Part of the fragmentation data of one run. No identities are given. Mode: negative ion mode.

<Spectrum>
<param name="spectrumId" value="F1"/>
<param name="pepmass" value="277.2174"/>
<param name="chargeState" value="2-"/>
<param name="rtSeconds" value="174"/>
<peak_mz>277.2177 121.0285 96.9588 79.9561</peak_mz>
<i>1000 20 12 9</i>
</Spectrum>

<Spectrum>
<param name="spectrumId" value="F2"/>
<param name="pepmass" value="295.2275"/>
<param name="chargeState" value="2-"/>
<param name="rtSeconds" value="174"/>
<peak_mz>295.2286 277.2177 255.1512 223.1705 223.0436 195.1386 171.1021 96.9592 79.9563</peak_mz>
<i>1000 116 7 94 6 26 24 40 9</i>
</Spectrum>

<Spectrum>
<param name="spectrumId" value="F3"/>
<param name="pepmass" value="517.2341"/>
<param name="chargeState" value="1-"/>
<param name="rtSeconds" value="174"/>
<peak_mz>517.2352 475.2263 457.2158 413.2235 168.1106 167.1070 61.0170 60.0161 59.0128</peak_mz>
<i>579 48 62 68 43 56 87 117 1000</i>
</Spectrum>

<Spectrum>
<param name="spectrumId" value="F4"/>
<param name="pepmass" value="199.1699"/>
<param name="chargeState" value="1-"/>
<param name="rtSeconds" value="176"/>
<peak_mz>199.1702</peak_mz>
<i>1000</i>
</Spectrum>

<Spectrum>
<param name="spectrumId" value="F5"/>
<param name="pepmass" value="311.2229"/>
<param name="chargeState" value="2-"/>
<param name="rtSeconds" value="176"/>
<peak_mz>311.2233 293.2124 267.1986 211.1345 197.0278 183.0118 171.1023 119.0494 79.9563</peak_mz>
<i>1000 147 27 44 53 866 62 147 84</i>
</Spectrum>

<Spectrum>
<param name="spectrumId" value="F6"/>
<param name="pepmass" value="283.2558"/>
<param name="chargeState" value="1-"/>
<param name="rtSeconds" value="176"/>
<peak_mz>283.2641</peak_mz>
<i>1000</i>
</Spectrum>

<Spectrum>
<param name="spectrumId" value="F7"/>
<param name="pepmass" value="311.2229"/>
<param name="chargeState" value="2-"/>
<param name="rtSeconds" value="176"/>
<peak_mz>311.2234 293.2125 267.1980 211.1342 197.0272 183.0118 171.1022 170.0030 119.0493 79.9563</peak_mz>
<i>1000 146 26 39 49 719 65 22 141 70</i>
</Spectrum>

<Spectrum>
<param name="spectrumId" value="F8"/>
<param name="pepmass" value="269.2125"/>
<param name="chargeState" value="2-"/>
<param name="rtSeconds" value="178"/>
<peak_mz>269.2119 251.2021 225.2216 97.0645 96.9589 71.0126 59.0124</peak_mz>
<i>1000 8 10 8 23 7 9</i>
</Spectrum>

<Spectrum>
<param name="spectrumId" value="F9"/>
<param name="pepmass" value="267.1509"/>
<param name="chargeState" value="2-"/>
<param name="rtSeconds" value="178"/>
<peak_mz>267.1511 223.1702 183.4952 167.1432 133.1543 121.7939 96.9591 95.9508 87.4883 83.5069 83.3925 79.9560 76.4028 73.1857 58.9428</peak_mz>
<i>1000 15 9 9 8 8 234 41 8 9 7 25 8 7 8</i>
</Spectrum>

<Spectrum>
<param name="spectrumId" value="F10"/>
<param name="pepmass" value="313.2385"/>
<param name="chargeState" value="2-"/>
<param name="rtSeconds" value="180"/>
<peak_mz>313.2390 295.2283 277.2170 201.1132 199.1330 195.1388 185.0077 183.1387 171.1023 129.0912 99.0807</peak_mz>
<i>1000 45 10 51 5 7 6 43 21 26 12</i>
</Spectrum>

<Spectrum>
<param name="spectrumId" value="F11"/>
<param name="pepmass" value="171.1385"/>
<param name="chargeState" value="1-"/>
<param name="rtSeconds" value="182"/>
<peak_mz>171.1386 171.1046</peak_mz>
<i>1000 21</i>
</Spectrum>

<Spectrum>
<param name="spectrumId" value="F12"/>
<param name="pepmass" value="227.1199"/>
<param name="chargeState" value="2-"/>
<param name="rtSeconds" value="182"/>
<peak_mz>227.1201 96.9591 79.9562</peak_mz>
<i>1000 226 28</i>
</Spectrum>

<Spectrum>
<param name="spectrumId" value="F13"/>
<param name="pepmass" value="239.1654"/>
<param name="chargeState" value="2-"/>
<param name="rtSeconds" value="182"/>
<peak_mz>239.1652 223.0270 96.9591 95.9516 79.9563 59.0127</peak_mz>
<i>1000 45 202 55 32 71</i>
</Spectrum>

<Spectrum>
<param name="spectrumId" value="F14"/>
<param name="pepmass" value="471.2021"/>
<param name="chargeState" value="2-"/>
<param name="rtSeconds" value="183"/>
<peak_mz>471.2032 441.1925 427.2145 411.2258 411.1813 409.2024 397.2037 339.1596 299.1294 295.1339 243.1029 183.1021 167.1072 167.0706 165.0913 153.0915 125.0596 109.0286 95.0491 81.0333 59.0128 57.0336</peak_mz>
<i>1000 53 12 16 38 11 13 19 167 12 123 12 27 21 20 180 12 62 27 13 357 18</i>
</Spectrum>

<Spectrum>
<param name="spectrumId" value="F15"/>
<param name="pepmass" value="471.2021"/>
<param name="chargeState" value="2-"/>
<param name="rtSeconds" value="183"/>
<peak_mz>471.2031 441.1929 427.2133 411.1756 397.2060 339.1610 299.1295 297.1496 295.1351 243.1028 211.0976 183.1026 167.1070 167.0715 165.0915 153.0915 125.0597 109.0287 95.0492 81.0331 59.0128 57.0335</peak_mz>
<i>1000 51 11 49 21 24 176 13 16 124 12 11 18 20 14 185 12 69 28 11 281 22</i>
</Spectrum>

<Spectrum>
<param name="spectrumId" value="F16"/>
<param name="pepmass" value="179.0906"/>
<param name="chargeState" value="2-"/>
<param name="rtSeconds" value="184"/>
<peak_mz>79.9563</peak_mz>
<i>1000</i>
</Spectrum>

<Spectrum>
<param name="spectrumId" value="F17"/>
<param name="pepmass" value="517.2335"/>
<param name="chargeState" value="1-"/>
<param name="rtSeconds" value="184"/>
<peak_mz>517.2382 457.2164 413.2251 167.1071 61.0170 60.0162 59.0128</peak_mz>
<i>571 47 39 37 50 70 1000</i>
</Spectrum>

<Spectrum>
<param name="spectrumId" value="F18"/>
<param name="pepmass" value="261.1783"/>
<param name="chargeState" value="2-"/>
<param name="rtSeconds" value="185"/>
<peak_mz>300.3276 265.1804 261.1788 252.1731 239.1643 225.1487 217.1600 183.5183 183.1019 155.3317 133.1694 129.0914 121.8022 96.9591 84.5487 77.3537 77.3300 77.3177 71.0491 70.7058 64.4247 59.0126</peak_mz>
<i>14 7 1000 19 7 7 28 7 6 7 7 6 6 59 6 7 6 6 7 6 6 19</i>
</Spectrum>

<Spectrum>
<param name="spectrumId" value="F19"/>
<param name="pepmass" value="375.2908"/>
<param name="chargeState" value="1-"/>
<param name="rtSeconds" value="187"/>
<peak_mz>375.2911</peak_mz>
<i>1000</i>
</Spectrum>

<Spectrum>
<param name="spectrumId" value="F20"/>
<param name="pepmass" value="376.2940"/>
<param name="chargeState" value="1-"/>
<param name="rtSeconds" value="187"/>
<peak_mz>376.2946 300.3742</peak_mz>
<i>1000 6</i>
</Spectrum>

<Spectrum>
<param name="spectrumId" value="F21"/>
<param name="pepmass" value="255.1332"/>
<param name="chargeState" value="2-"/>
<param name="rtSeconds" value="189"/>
<peak_mz>255.1304 240.1256 96.9592 95.9511 79.9564</peak_mz>
<i>1000 36 260 59 45</i>
</Spectrum>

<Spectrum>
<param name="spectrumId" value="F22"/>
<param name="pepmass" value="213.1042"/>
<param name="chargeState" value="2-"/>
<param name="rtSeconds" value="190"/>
<peak_mz>383.2272 382.2191 368.1993 367.1957 320.1305 301.1487 300.1408 299.1342 288.1394 287.1324 286.1250 285.1172 273.1170 233.0854 219.0693 213.1046 96.9591 95.9513 79.9564</peak_mz>
<i>26 347 48 452 60 194 87 36 95 328 112 32 343 72 135 1000 705 607 333</i>
</Spectrum>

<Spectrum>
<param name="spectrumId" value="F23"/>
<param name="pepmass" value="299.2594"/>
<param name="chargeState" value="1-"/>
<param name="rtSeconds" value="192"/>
<peak_mz>299.2597 96.9588</peak_mz>
<i>1000 5</i>
</Spectrum>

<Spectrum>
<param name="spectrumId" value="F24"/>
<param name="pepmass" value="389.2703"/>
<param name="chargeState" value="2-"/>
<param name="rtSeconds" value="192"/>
<peak_mz>389.2708</peak_mz>
<i>1000</i>
</Spectrum>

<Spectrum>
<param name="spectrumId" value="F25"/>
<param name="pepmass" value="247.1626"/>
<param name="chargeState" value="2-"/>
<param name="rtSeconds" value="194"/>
<peak_mz>247.1629 238.1568 211.1337 155.3442 115.0391 96.9593 96.2397 59.0128</peak_mz>
<i>1000 14 16 5 6 40 5 7</i>
</Spectrum>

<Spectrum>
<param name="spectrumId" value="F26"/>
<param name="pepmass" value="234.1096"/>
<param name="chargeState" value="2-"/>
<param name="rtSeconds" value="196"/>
<peak_mz>371.2598 327.1278 234.1100 188.1017 164.0713 147.0444 96.9591 86.0597 79.9563</peak_mz>
<i>20 14 1000 8 40 12 197 7 23</i>
</Spectrum>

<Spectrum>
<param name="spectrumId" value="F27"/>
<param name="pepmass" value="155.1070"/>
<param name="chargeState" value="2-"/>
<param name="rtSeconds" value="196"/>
<peak_mz>237.1863 223.1693 209.1539 195.1387 182.1299 181.1224 169.1220 155.1071 150.8933 138.4255 127.0750 107.8942 101.4223 96.3394 91.8982 83.7306 83.5877 83.3263 80.0404 77.9537 71.0125 70.3433</peak_mz>
<i>54 75 59 305 65 52 42 1000 37 43 145 67 36 40 44 45 45 39 48 50 149 38</i>
</Spectrum>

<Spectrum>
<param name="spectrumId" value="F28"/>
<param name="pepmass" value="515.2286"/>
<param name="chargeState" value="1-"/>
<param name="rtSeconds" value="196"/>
<peak_mz>515.2291 473.2200 455.2084 411.2176 243.1039 167.1072 96.9591 59.0128</peak_mz>
<i>538 42 71 88 34 111 55 1000</i>
</Spectrum>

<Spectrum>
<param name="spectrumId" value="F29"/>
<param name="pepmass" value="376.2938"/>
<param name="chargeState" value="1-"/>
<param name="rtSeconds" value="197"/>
<peak_mz>376.2948</peak_mz>
<i>1000</i>
</Spectrum>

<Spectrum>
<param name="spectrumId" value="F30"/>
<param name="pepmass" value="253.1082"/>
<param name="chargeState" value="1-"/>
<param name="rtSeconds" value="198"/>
<peak_mz>253.1085 209.1182 191.1075 175.0760 173.0968 165.0916 164.0836 161.0604 158.0735 151.0758 149.0601 147.0808 139.0756 125.0600 109.0286</peak_mz>
<i>1000 472 296 60 49 186 30 33 19 29 61 256 69 39 22</i>
</Spectrum>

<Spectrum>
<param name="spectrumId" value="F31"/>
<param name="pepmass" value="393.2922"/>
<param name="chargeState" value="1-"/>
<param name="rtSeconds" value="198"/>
<peak_mz>393.2928 345.2713</peak_mz>
<i>1000 6</i>
</Spectrum>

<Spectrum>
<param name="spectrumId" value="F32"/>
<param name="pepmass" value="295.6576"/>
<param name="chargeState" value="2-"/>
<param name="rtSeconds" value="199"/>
<peak_mz>468.2501 467.2408 424.2615 423.2479 342.1559 295.6579 291.1720 290.1597 289.1564 287.1400 259.1820 258.1694 257.1663 245.1659 166.0868 134.0967 125.0794 124.0760 123.0682 120.0810 109.0527 97.0160</peak_mz>
<i>73 89 131 69 108 721 148 183 260 67 109 226 402 70 58 95 145 1000 69 208 60 62</i>
</Spectrum>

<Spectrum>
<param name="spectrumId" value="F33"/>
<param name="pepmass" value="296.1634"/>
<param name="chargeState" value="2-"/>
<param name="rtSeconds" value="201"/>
<peak_mz>468.2514 424.2612 380.2716 342.1587 296.1639 291.1720 289.1564 287.1403 259.1819 257.1663 255.1869 247.1809 245.1661 227.6216 166.0870 134.0967 124.0759 123.0680 120.0810 109.0525 96.0809 59.0128</peak_mz>
<i>88 143 40 41 1000 194 101 52 133 195 41 35 47 44 37 96 689 31 83 31 31 34</i>
</Spectrum>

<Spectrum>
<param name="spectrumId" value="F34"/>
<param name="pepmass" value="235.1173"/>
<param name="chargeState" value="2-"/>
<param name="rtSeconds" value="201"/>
<peak_mz>373.2752 329.1440 235.1176 96.9591 95.9514 79.9564</peak_mz>
<i>11 12 1000 190 7 23</i>
</Spectrum>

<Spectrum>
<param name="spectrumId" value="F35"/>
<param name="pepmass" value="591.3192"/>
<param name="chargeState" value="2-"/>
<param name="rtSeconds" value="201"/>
<peak_mz>591.3201 547.3295 466.2365 422.2460 378.2555 297.1618 291.1718 289.1564 259.1820 257.1663 255.1865 255.1507 253.1714 247.1819 245.1662 243.1505 164.0712 134.0967 124.0759 120.0810 109.0523 95.0366</peak_mz>
<i>1000 56 40 99 131 20 154 173 56 302 20 26 60 27 112 63 48 52 203 240 32 23</i>
</Spectrum>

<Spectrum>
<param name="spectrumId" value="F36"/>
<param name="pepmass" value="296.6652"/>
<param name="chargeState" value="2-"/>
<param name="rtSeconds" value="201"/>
<peak_mz>469.2541 468.2490 425.2651 424.2607 381.2744 296.6656 292.1756 291.1720 290.1597 289.1561 260.1854 259.1821 258.1696 257.1664 245.1660 134.0968 125.0795 124.0760 120.0810 96.0808 94.0651 59.0128</peak_mz>
<i>56 27 100 33 30 1000 88 107 43 46 54 88 94 97 26 84 126 494 70 28 26 33</i>
</Spectrum>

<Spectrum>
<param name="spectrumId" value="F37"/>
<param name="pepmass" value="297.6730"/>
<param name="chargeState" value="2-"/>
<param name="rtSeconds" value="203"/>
<peak_mz>297.6734 292.1752 291.1721 260.1855 259.1819 248.1857 247.1826 235.1311 234.6294 219.1505 165.1025 135.1001 134.0967 125.0797 124.0759 120.0813 94.0648 59.0128</peak_mz>
<i>1000 52 57 59 63 7 9 17 5 5 6 24 73 16 47 8 6 17</i>
</Spectrum>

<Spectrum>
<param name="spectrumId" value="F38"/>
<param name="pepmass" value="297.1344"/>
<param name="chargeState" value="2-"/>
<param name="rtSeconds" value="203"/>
<peak_mz>297.1345 292.1761 291.1721 259.1820 258.1707 257.1654 253.1457 247.1827 234.6298 219.1508 191.0713 166.0869 165.0900 150.0677 135.0444 134.0967 125.0795 124.0759 122.0966 120.0810 75.0076 59.0128</peak_mz>
<i>1000 45 639 817 53 45 88 86 91 62 88 49 102 42 116 629 91 574 60 87 47 133</i>
</Spectrum>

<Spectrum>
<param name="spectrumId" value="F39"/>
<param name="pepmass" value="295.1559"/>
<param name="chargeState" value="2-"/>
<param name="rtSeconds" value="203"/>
<peak_mz>297.1608 295.1563 289.1563 287.1410 257.1664 255.1511 253.1713 245.1663 243.1506 232.6143 166.0866 164.0711 134.0966 124.0760 123.0683 120.0810 109.0524 97.0160 96.0810 95.0367 94.0652 94.0288</peak_mz>
<i>35 860 379 65 543 52 138 105 43 52 56 39 32 1000 81 242 80 39 45 46 51 32</i>
</Spectrum>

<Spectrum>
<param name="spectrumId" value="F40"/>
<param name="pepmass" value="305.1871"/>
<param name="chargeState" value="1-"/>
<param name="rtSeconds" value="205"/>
<peak_mz>305.1876 261.1978 233.1661 211.0763 180.1027 165.1029 136.1126 135.1004 134.0968 124.0760 120.0809 108.0810 106.0655 96.9591 96.0808 93.0334 59.0128</peak_mz>
<i>1000 94 106 13 9 38 71 17 54 224 15 18 7 11 7 9 189</i>
</Spectrum>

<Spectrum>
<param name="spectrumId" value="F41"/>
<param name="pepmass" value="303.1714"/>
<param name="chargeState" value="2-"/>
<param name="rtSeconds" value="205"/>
<peak_mz>303.1722 178.0870 166.0869 134.0968 124.0760 95.0367 59.0128</peak_mz>
<i>149 420 79 1000 181 33 36</i>
</Spectrum>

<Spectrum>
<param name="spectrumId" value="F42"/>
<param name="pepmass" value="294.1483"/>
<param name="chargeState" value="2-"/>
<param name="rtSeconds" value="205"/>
<peak_mz>294.1485 289.1567 287.1405 257.1664 256.1581 255.1508 253.1711 251.1576 243.1506 241.1349 232.6138 166.0865 124.0759 123.0682 122.0604 120.0810 109.0524 108.0444 97.0159 96.0807 95.0366 94.0651</peak_mz>
<i>647 134 270 152 61 354 190 44 180 71 149 47 1000 344 68 378 61 42 73 47 46 50</i>
</Spectrum>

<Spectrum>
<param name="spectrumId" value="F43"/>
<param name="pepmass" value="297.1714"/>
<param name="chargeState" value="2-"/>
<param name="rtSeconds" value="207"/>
<peak_mz>426.2679 297.1709 292.1761 291.1720 260.1864 259.1819 258.1700 257.1671 253.1468 247.1817 234.6296 191.0712 165.0896 150.0680 135.0444 134.0967 125.0796 124.0760 120.0812 94.0651 75.0076 59.0128</peak_mz>
<i>9 1000 12 111 9 124 10 14 8 13 17 9 10 9 9 100 23 93 15 8 7 24</i>
</Spectrum>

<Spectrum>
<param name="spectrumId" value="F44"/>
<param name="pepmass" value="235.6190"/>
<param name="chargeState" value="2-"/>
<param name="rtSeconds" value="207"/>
<peak_mz>374.2787 330.1469 235.6195 98.9549 96.9592 79.9564</peak_mz>
<i>12 8 1000 8 184 18</i>
</Spectrum>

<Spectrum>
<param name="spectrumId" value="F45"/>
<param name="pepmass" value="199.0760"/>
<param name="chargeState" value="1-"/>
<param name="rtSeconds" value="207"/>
<peak_mz>199.0763 93.0336 72.0444 58.0288</peak_mz>
<i>1000 801 36 25</i>
</Spectrum>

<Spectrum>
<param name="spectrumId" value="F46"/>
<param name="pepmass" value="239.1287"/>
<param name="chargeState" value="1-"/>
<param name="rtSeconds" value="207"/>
<peak_mz>239.1292 195.1389 151.1122 123.0807 109.0650 107.0495 57.0335</peak_mz>
<i>1000 563 74 93 36 30 202</i>
</Spectrum>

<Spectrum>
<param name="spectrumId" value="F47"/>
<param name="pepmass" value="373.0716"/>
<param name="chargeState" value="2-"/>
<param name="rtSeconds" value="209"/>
<peak_mz>561.1152 481.1598 373.0724 333.5949 333.0940 201.9940 170.0038 121.0286 79.9563</peak_mz>
<i>24 61 1000 26 381 49 680 25 211</i>
</Spectrum>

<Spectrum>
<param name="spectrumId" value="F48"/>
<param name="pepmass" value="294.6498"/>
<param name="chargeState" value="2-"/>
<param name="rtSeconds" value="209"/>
<peak_mz>294.6499 289.1562 288.1430 287.1410 257.1662 256.1544 255.1506 253.1713 245.1659 243.1504 233.1156 232.6136 166.0870 125.0793 124.0759 123.0682 120.0809 109.0524 97.0160 96.0813 95.0369 94.0652</peak_mz>
<i>249 350 47 102 470 68 102 149 97 81 46 78 55 80 1000 167 304 62 76 39 48 45</i>
</Spectrum>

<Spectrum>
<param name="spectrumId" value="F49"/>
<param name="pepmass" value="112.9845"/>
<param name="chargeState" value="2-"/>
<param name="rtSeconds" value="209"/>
<peak_mz>112.9847 68.9947</peak_mz>
<i>55 1000</i>
</Spectrum>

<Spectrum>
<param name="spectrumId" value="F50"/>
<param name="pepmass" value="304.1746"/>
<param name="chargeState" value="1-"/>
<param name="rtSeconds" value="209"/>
<peak_mz>304.1756 295.1555 260.1849 179.0903 178.0869 167.0903 166.0868 135.1003 134.0967 125.0796 124.0760 95.0369 59.0128</peak_mz>
<i>325 51 37 493 372 94 82 1000 986 130 242 35 64</i>
</Spectrum>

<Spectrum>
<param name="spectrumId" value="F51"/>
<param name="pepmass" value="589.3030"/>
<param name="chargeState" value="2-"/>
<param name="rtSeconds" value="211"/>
<peak_mz>589.3044 545.3142 420.2299 377.2458 376.2403 341.1516 289.1564 287.1403 257.1664 255.1512 253.1712 251.1559 245.1662 243.1506 164.0712 152.0711 124.0759 122.0600 120.0810 109.0523 96.0810 95.0367</peak_mz>
<i>1000 73 82 19 193 51 168 32 102 42 76 40 72 183 104 20 250 19 376 45 21 30</i>
</Spectrum>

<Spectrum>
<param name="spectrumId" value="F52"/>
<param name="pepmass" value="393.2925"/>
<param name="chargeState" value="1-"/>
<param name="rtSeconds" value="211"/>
<peak_mz>393.2933 79.9566</peak_mz>
<i>1000 17</i>
</Spectrum>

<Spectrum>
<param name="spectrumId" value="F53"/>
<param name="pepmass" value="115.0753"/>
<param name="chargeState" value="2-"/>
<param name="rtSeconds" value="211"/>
<peak_mz>115.0756 68.9947</peak_mz>
<i>1000 77</i>
</Spectrum>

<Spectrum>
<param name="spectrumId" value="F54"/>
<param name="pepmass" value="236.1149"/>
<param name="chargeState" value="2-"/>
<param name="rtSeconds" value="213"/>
<peak_mz>375.2818 373.2753 331.1435 236.1183 98.9631 98.9550 96.9591 81.9520 79.9562</peak_mz>
<i>6 7 8 1000 16 90 82 7 8</i>
</Spectrum>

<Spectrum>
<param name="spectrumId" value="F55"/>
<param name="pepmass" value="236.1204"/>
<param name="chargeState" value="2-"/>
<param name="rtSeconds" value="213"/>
<peak_mz>375.2820 373.2734 331.1436 236.1183 98.9629 98.9551 96.9591 81.9523 79.9562</peak_mz>
<i>6 7 7 1000 17 95 86 10 8</i>
</Spectrum>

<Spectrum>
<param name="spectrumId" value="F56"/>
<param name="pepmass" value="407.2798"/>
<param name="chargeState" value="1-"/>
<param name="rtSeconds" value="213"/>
<peak_mz>407.2812 59.0128</peak_mz>
<i>1000 8</i>
</Spectrum>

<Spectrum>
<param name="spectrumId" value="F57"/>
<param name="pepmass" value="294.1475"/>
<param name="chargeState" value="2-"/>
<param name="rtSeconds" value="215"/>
<peak_mz>294.1477 289.1562 287.1407 257.1667 256.1579 255.1505 253.1710 251.1549 243.1506 241.1345 232.6141 209.6113 124.0760 123.0681 122.0603 120.0809 109.0520 97.0159 59.0127</peak_mz>
<i>746 152 235 129 41 286 165 46 176 52 117 41 1000 306 48 315 59 83 41</i>
</Spectrum>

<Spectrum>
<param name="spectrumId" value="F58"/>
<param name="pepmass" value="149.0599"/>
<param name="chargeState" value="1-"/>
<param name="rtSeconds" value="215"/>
<peak_mz>149.0602 105.0698</peak_mz>
<i>1000 8</i>
</Spectrum>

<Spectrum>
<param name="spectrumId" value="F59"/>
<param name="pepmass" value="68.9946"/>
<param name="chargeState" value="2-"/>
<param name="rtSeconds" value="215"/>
<peak_mz>68.9947</peak_mz>
<i>1000</i>
</Spectrum>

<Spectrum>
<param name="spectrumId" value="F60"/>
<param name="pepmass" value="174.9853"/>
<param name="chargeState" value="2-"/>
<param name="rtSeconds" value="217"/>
<peak_mz>112.9847 68.9947</peak_mz>
<i>1000 625</i>
</Spectrum>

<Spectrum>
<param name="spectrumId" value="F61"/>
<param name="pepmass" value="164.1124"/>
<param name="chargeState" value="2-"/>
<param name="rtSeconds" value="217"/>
<peak_mz>281.3653 267.2337 255.1982 241.1817 239.2018 227.1658 185.1182 183.5435 171.1014 164.1125 155.1069 141.0916 120.0445 108.0445 107.8914 100.8144 96.7686 92.0498 87.2560 86.3727 64.4243 58.9425</peak_mz>
<i>12 16 20 156 15 19 77 12 14 1000 38 41 74 96 17 10 11 36 10 10 9 10</i>
</Spectrum>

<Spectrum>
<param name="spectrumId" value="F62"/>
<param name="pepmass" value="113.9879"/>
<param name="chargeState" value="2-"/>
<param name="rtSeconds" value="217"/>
<peak_mz>113.9881 69.9981 68.9947</peak_mz>
<i>116 936 1000</i>
</Spectrum>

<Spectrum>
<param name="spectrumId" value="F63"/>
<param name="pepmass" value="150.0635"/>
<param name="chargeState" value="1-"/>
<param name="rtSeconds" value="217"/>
<peak_mz>150.0639 108.0446 107.0361</peak_mz>
<i>1000 759 29</i>
</Spectrum>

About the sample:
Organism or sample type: Homo sapiens
MS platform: Thermo Q Exactive HF hybrid Orbitrap
Clinical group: not peanut allergic (tolerant)
Material: feces
Sample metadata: allergic infant: Tolerant 8 yrs; chromatography: HILIC; SeQuant ZIC-pHILIC (150 x 2.1 mm,5um)
Title: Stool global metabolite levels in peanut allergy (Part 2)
